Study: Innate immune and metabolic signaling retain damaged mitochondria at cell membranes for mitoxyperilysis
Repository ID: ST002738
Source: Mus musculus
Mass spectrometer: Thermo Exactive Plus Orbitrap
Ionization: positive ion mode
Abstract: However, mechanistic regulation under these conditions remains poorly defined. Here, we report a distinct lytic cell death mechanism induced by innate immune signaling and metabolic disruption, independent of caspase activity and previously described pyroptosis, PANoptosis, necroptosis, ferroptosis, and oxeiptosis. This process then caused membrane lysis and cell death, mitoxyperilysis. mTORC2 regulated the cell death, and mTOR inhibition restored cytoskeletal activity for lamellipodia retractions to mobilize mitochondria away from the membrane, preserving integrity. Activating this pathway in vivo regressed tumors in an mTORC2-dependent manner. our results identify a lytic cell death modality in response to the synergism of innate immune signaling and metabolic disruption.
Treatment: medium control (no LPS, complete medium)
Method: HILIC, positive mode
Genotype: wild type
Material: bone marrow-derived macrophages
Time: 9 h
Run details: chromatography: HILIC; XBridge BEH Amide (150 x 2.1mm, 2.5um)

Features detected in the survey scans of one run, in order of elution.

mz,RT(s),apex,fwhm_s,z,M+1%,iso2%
226.987,1161,1.0e6,62,-,-,-
535.984,1161,9.6e5,23,1,13,-
221.987,1161,7.0e5,35,-,-,-
699.988,1161,5.9e5,23,-,-,-
781.991,1161,3.8e5,23,-,-,-
271.972,1161,3.1e5,46,-,-,-
863.993,1161,2.9e5,16,-,-,-
277.956,1161,2.8e5,60,-,-,-
167.979,1161,2.7e5,42,-,-,-
258.980,1161,2.5e5,44,-,-,-
178.009,1161,2.5e5,63,-,-,-
144.985,1161,2.2e5,46,-,-,-
128.953,1164,2.5e6,65,-,-,-
291.129,1164,9.9e5,9,-,-,-
313.111,1164,8.3e5,9,-,-,-
335.093,1164,5.0e5,9,-,-,-
248.160,1164,4.4e5,14,-,-,-
289.161,1164,3.5e5,12,-,-,-
193.170,1164,2.8e5,56,-,-,-
270.142,1164,2.7e5,16,-,-,-
566.496,1164,2.6e5,18,-,-,-
156.042,1164,2.5e5,70,-,-,-
352.938,1164,2.4e5,32,-,-,-
62.982,1164,2.2e5,58,-,-,-
689.499,1164,2.0e5,18,-,-,-
292.123,1164,1.9e5,9,-,-,-
214.021,1164,1.8e5,37,-,-,-
137.107,1166,4.9e5,94,-,-,-
251.032,1166,4.9e5,83,-,-,-
200.006,1166,4.8e5,37,-,-,-
528.192,1166,2.4e5,9,-,-,-
280.953,1166,2.0e5,46,-,-,-
208.181,1168,6.8e5,89,-,-,-
196.951,1168,3.9e5,26,-,-,-
178.024,1168,2.5e5,37,-,-,-
165.139,1168,2.2e5,23,-,-,-
330.956,1168,2.0e5,23,-,-,-
164.008,1171,2.6e6,47,-,-,-
370.051,1171,4.6e5,61,-,-,-
210.196,1171,4.3e5,82,-,-,-
164.995,1171,3.4e5,63,-,-,-
202.969,1171,2.4e5,49,-,-,-
305.948,1171,1.9e5,42,-,-,-
120.966,1173,1.1e6,47,-,-,-
124.937,1173,1.1e6,40,-,-,-
178.993,1173,3.2e5,58,-,-,-
290.084,1175,3.7e5,14,-,-,-
261.155,1175,3.6e5,9,-,-,-
284.132,1175,3.0e5,14,-,-,-
268.102,1175,2.7e5,16,-,-,-
312.066,1175,2.3e5,14,-,-,-
336.139,1175,2.1e5,19,-,-,-
283.137,1175,1.9e5,12,-,-,-
701.084,1178,1.8e6,9,1,22,-
669.077,1178,1.2e6,9,1,19,45
723.067,1178,1.1e6,9,-,-,-
691.058,1178,9.0e5,9,-,-,-
308.080,1178,7.4e5,9,-,-,-
262.150,1178,5.8e5,14,-,-,-
200.040,1178,4.6e5,84,-,-,-
713.040,1178,4.5e5,9,-,-,-
805.069,1178,4.0e5,9,-,-,-
693.053,1178,3.9e5,9,-,-,-
358.121,1178,3.4e5,14,-,-,-
236.998,1178,3.0e5,51,-,-,-
735.022,1178,2.4e5,12,-,-,-
181.170,1178,2.3e5,89,-,-,-
428.175,1178,2.2e5,9,-,-,-
211.180,1178,2.0e5,75,-,-,-
216.084,1180,2.6e5,21,-,-,-
276.166,1182,8.4e5,14,-,-,-
298.148,1182,2.9e5,12,-,-,-
402.133,1182,2.6e5,12,-,-,-
320.130,1185,2.4e5,12,-,-,-
870.784,1185,2.3e5,9,-,-,-
293.999,1185,2.3e5,68,-,-,-
330.072,1185,2.2e5,61,-,-,-
238.227,1185,1.9e5,84,-,-,-
793.243,1187,3.0e5,9,-,-,-
749.279,1190,1.4e6,21,1,31,-
246.156,1190,6.5e5,14,-,-,-
610.193,1190,5.7e5,17,1,22,-
256.126,1190,5.4e5,14,-,-,-
360.111,1190,2.9e5,12,-,-,-
278.108,1190,2.7e5,12,-,-,-
427.094,1192,1.8e6,14,1,12,8
234.144,1192,1.3e6,17,1,11,-
449.076,1192,1.1e6,12,1,10,-
471.058,1192,4.2e5,12,-,-,-
424.204,1192,2.3e5,24,-,-,-
493.040,1192,2.0e5,9,-,-,-
124.087,1194,5.5e5,10,-,-,-
85.076,1194,4.6e5,41,-,-,-
483.014,1194,3.5e5,14,-,-,-
638.051,1194,3.4e5,9,-,-,-
392.042,1197,1.6e6,12,1,9,-
474.046,1197,1.1e6,9,1,9,-
304.161,1197,9.9e5,9,-,-,-
556.048,1197,5.3e5,9,-,-,-
75.100,1197,2.5e5,85,-,-,-
140.068,1199,1.6e6,81,1,5,-
168.964,1199,1.4e6,14,-,-,-
288.058,1199,3.4e5,12,-,-,-
326.013,1199,2.9e5,17,-,-,-
229.050,1199,2.4e5,36,-,-,-
528.191,1199,2.0e5,19,-,-,-
153.063,1199,1.8e5,59,-,-,-
526.161,1201,3.3e5,12,-,-,-
196.951,1201,2.6e5,12,-,-,-
482.197,1204,1.4e6,17,1,21,-
157.133,1204,3.2e5,97,-,-,-
275.171,1206,2.0e6,17,1,11,-
717.702,1206,1.1e6,10,3,109,-
178.059,1206,1.0e6,19,-,-,-
297.152,1206,8.7e5,10,-,-,-
400.144,1206,3.0e5,12,-,-,-
359.123,1206,2.9e5,53,-,-,-
524.958,1206,1.9e5,10,3,103,-
142.026,1209,1.8e6,88,-,-,-
504.179,1209,1.6e6,17,1,18,-
657.233,1209,1.3e6,14,-,-,-
146.982,1209,1.1e6,31,-,-,-
359.203,1209,8.7e5,12,1,14,-
139.123,1209,5.1e5,114,1,12,-
384.149,1209,2.1e5,12,-,-,-
290.145,1211,6.4e5,10,-,-,-
389.120,1211,4.8e5,17,-,-,-
270.142,1211,3.4e5,14,-,-,-
222.029,1211,3.2e5,26,-,-,-
102.091,1213,6.8e5,72,-,-,-
143.118,1213,5.6e5,117,1,10,-
129.102,1213,4.3e5,22,-,-,-
444.031,1213,3.0e5,88,-,-,-
364.064,1213,2.9e5,110,-,-,-
154.134,1213,2.2e5,85,-,-,-
482.233,1213,2.0e5,12,-,-,-
241.031,1213,1.8e5,48,-,-,-
303.177,1216,2.5e6,12,1,11,-
748.295,1216,1.4e6,10,1,30,-
240.131,1216,3.9e5,12,-,-,-
428.036,1216,2.8e5,74,-,-,-
116.107,1216,2.8e5,112,-,-,-
183.149,1216,2.7e5,97,-,-,-
445.216,1216,2.4e5,12,-,-,-
805.288,1216,2.2e5,10,2,58,-
125.107,1216,1.9e5,114,-,-,-
432.226,1218,3.9e5,19,-,-,-
464.234,1218,3.0e5,10,-,-,-
401.215,1218,2.0e5,14,-,-,-
201.123,1221,3.1e5,14,-,-,-
372.733,1221,2.0e5,14,-,-,-
298.136,1223,7.0e5,14,-,-,-
205.118,1223,5.9e5,19,-,-,-
155.118,1223,3.9e5,77,-,-,-
132.102,1223,1.9e5,82,-,-,-
120.102,1225,1.1e6,70,-,-,-
262.175,1225,9.9e5,14,1,13,-
242.126,1225,3.6e5,53,-,-,-
554.168,1225,2.8e5,10,-,-,-
98.984,1225,2.4e5,60,-,-,-
228.134,1225,2.3e5,31,-,-,-
231.133,1225,2.2e5,31,-,-,-
367.138,1228,1.9e6,29,1,10,-
532.187,1228,1.2e6,12,1,22,-
260.171,1228,1.0e6,17,1,13,-
572.676,1228,6.0e5,12,3,104,-
185.070,1228,4.1e5,53,-,-,-
113.107,1228,3.3e5,224,-,-,-
153.979,1228,3.2e5,72,-,-,-
858.508,1228,2.3e5,17,2,93,-
138.055,1230,8.9e5,17,-,-,-
204.086,1230,8.4e5,17,1,8,-
547.283,1230,7.4e5,14,1,22,-
546.202,1230,5.8e5,12,1,17,-
125.000,1230,4.7e5,53,-,-,-
222.097,1230,4.6e5,12,-,-,-
130.050,1230,4.4e5,101,-,-,-
384.149,1230,3.3e5,12,-,-,-
272.171,1230,3.2e5,43,-,-,-
690.242,1230,2.6e5,19,1,33,-
86.096,1230,2.1e5,67,-,-,-
144.065,1230,1.8e5,14,-,-,-
289.161,1232,2.2e6,12,1,11,-
298.013,1232,1.8e5,34,-,-,-
348.069,1235,1.2e6,118,-,-,-
274.091,1235,4.5e5,38,1,15,-
292.102,1235,2.5e5,31,-,-,-
212.043,1235,2.4e5,93,-,-,-
287.979,1235,2.0e5,62,-,-,-
140.002,1237,2.1e6,14,1,5,-
98.975,1237,9.7e5,17,-,-,-
158.012,1237,8.4e5,17,-,-,-
181.028,1237,5.7e5,14,-,-,-
446.235,1237,4.4e5,14,1,25,-
180.978,1237,2.3e5,17,-,-,-
156.977,1237,2.2e5,77,-,-,-
142.123,1240,1.0e6,233,-,-,-
148.060,1240,4.3e5,118,-,-,-
147.076,1240,3.0e5,104,-,-,-
428.261,1240,2.5e5,19,-,-,-
